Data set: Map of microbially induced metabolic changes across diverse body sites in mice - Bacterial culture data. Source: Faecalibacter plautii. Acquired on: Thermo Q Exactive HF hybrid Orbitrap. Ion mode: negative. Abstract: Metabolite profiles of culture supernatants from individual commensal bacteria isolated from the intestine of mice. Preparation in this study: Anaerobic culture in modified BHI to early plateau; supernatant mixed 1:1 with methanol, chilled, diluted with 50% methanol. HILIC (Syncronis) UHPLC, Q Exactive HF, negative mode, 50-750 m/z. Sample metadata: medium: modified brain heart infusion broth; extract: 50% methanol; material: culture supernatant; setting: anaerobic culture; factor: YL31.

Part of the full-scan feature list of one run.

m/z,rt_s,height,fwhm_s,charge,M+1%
153.868,59,7.3e4,7,-,-
155.865,59,4.0e4,8,-,-
207.050,59,3.5e4,8,1,7
100.926,59,2.5e4,8,-,-
194.905,59,2.1e4,12,-,-
257.818,59,1.3e4,11,-,-
144.956,59,1.2e4,14,-,-
115.897,60,2.4e4,15,-,-
144.891,60,1.3e4,13,-,-
176.874,60,1.2e4,7,-,-
110.998,61,2.8e4,3,-,-
129.936,61,2.6e4,14,-,-
61.988,62,3.9e4,14,-,-
203.001,62,3.5e4,9,1,9
163.897,62,3.4e4,10,-,-
146.927,62,2.0e4,8,-,-
173.925,63,1.1e5,19,-,-
188.985,63,5.8e4,8,1,7
118.004,63,4.0e4,6,-,-
119.907,63,1.9e4,11,-,-
247.808,63,1.7e4,11,-,-
186.903,63,1.0e4,9,-,-
100.926,63,1.8e4,3,-,-
93.009,63,1.6e4,8,-,-
157.870,63,1.5e4,11,-,-
174.925,63,1.1e4,12,-,-
155.873,64,5.6e4,11,-,-
111.041,64,2.8e4,7,-,-
171.830,64,1.4e4,30,-,-
132.867,65,9.9e4,14,-,-
134.864,65,5.9e4,8,-,-
169.833,65,4.8e4,33,-,-
100.914,65,2.8e4,22,-,-
157.872,65,2.3e4,11,-,-
174.957,65,1.2e4,12,-,-
94.004,66,6.9e4,9,-,-
167.836,66,5.6e4,30,-,-
224.802,66,3.7e4,12,-,-
169.834,66,2.2e4,21,-,-
359.032,66,1.7e4,7,1,12
73.029,66,1.4e4,8,-,-
179.055,66,7.4e4,9,1,6
112.017,66,3.2e4,11,-,-
136.862,66,2.7e4,13,-,-
100.926,66,2.4e4,8,-,-
115.040,66,2.2e4,9,-,-
171.831,66,2.0e4,31,-,-
97.029,66,1.2e4,8,-,-
244.003,66,1.1e4,22,-,-
100.952,67,2.6e4,11,-,-
179.007,67,1.7e4,11,-,-
151.947,67,1.7e4,15,-,-
133.050,67,1.4e4,10,-,-
290.175,67,1.3e4,9,1,20
90.009,68,6.0e4,5,-,-
186.113,68,4.6e4,12,1,11
428.184,68,3.0e4,13,1,23
215.972,68,1.5e4,9,-,-
144.955,68,1.2e4,14,1,11
161.045,72,3.4e4,14,1,8
207.050,72,6.8e4,14,1,7
131.034,72,5.5e4,11,1,6
143.034,72,1.7e4,7,-,-
172.097,73,1.0e4,11,-,-
146.927,75,1.8e4,8,-,-
212.936,75,1.7e4,40,-,-
262.144,76,3.9e4,8,1,17
100.926,76,2.6e4,24,-,-
328.808,77,4.2e4,64,-,-
244.920,78,1.2e4,6,-,-
314.833,78,1.1e4,30,-,-
212.038,78,1.5e4,8,-,-
144.996,78,1.0e4,8,-,-
108.045,80,1.6e4,6,-,-
111.045,80,1.3e4,8,-,-
186.022,81,7.5e4,6,1,6
142.033,81,6.9e4,6,1,8
142.087,81,4.1e4,8,1,7
329.809,81,1.1e4,39,-,-
84.009,83,3.4e4,3,-,-
146.927,83,1.6e4,3,-,-
125.060,84,1.3e4,8,-,-
141.019,84,1.2e4,31,-,-
212.092,84,1.1e4,12,-,-
129.055,84,1.1e4,14,-,-
241.028,84,1.1e4,8,-,-
344.124,85,2.8e4,10,-,-
83.025,86,5.2e4,20,-,-
172.061,86,1.8e4,6,-,-
84.009,87,4.1e4,5,-,-
146.927,87,1.8e4,12,-,-
158.045,88,1.1e5,8,1,7
114.056,88,5.1e4,7,-,-
281.123,89,5.0e4,17,1,15
259.107,89,3.1e4,34,1,17
305.113,89,1.3e4,15,-,-
154.050,90,3.8e4,11,1,7
218.048,90,2.9e4,8,1,11
238.107,91,1.0e4,13,-,-
241.107,92,1.7e4,17,1,12
130.050,92,1.3e4,17,-,-
297.133,93,4.4e4,30,1,18
221.045,93,1.3e4,10,1,15
306.093,94,3.5e4,27,-,-
204.040,94,3.3e4,8,1,12
246.846,94,1.2e4,16,-,-
75.008,94,1.4e4,5,-,-
100.926,96,2.0e4,9,-,-
382.197,96,1.4e4,14,-,-
257.113,97,1.5e4,13,-,-
234.076,97,1.1e4,8,-,-
83.025,97,5.7e4,11,-,-
93.009,97,3.1e4,14,-,-
237.978,98,3.6e4,5,-,-
115.897,98,2.0e4,24,-,-
240.084,98,1.0e4,11,-,-
269.916,99,1.5e4,6,-,-
184.097,100,8.1e4,8,1,9
130.087,100,2.5e4,11,-,-
257.149,100,1.4e4,13,-,-
131.034,101,6.9e4,16,-,-
202.108,101,2.9e4,11,-,-
334.844,101,2.6e4,7,-,-
332.847,101,2.4e4,8,-,-
257.023,101,1.6e4,6,-,-
204.069,101,1.4e4,9,-,-
272.932,101,1.2e4,7,-,-
345.111,101,1.1e4,5,-,-
271.931,102,9.9e4,6,1,6
101.006,102,7.1e4,6,1,4
184.061,102,4.1e4,8,1,8
196.004,102,2.3e4,7,-,-
470.147,102,2.2e4,7,1,27
146.927,102,1.9e4,14,-,-
316.929,102,1.1e4,7,-,-
290.905,103,1.8e4,8,-,-
345.020,103,1.7e4,5,-,-
295.929,103,1.1e4,8,-,-
105.989,103,6.7e4,23,-,-
100.926,103,1.3e4,4,-,-
100.953,103,1.1e4,3,-,-
268.025,104,1.5e4,6,-,-
93.009,106,2.3e4,10,-,-
116.995,106,1.3e4,5,-,-
98.024,106,2.6e4,9,-,-
100.952,106,2.3e4,29,-,-
333.110,106,1.8e4,31,-,-
215.037,107,1.8e4,33,-,-
172.061,108,1.2e4,15,-,-
99.008,110,6.7e4,12,1,4
227.012,110,4.9e4,8,1,9
235.917,110,2.1e4,12,-,-
201.087,110,1.1e4,11,-,-
216.943,111,9.9e4,13,-,-
153.868,111,5.4e4,42,-,-
257.027,111,3.6e4,10,1,9
284.931,111,1.9e4,13,1,16
279.856,111,1.6e4,11,-,-
382.149,111,1.3e4,30,1,22
277.859,112,1.4e4,11,-,-
155.865,113,3.6e4,27,-,-
139.001,113,3.3e4,14,-,-
185.006,113,2.6e4,14,-,-
226.071,113,9.2e4,7,1,11
133.050,113,3.5e4,14,1,7
100.040,113,2.9e4,7,-,-
199.941,113,2.7e4,13,-,-
224.017,113,1.0e4,14,-,-
144.030,114,5.1e4,8,1,7
116.996,114,1.5e4,9,-,-
527.249,116,3.1e4,21,-,-
144.066,120,9.3e4,17,1,6
118.004,120,1.4e4,27,-,-
177.040,120,1.2e4,9,-,-
75.008,121,3.1e4,10,-,-
100.926,121,1.8e4,10,-,-
188.092,121,1.2e4,11,-,-
139.944,122,3.9e4,24,-,-
146.927,122,1.6e4,5,-,-
297.732,122,1.1e4,16,-,-
83.025,123,5.2e4,24,-,-
202.907,123,2.2e4,55,-,-
100.926,123,1.4e4,3,-,-
83.025,125,5.5e4,8,-,-
195.050,125,1.9e4,20,-,-
212.936,125,1.7e4,43,-,-
251.947,125,1.6e4,48,-,-
211.071,125,1.2e4,15,-,-
230.102,126,2.6e4,11,1,14
146.927,126,1.5e4,11,-,-
227.103,127,4.1e4,14,1,11
187.072,127,1.3e4,8,-,-
209.066,127,1.3e4,21,-,-
100.926,128,1.7e4,4,-,-
212.055,129,2.8e4,8,-,-
226.119,130,8.4e4,30,-,-
117.928,130,1.7e4,5,-,-
192.066,131,4.3e4,10,1,12
190.050,131,2.6e4,9,-,-
149.045,131,1.6e4,36,-,-
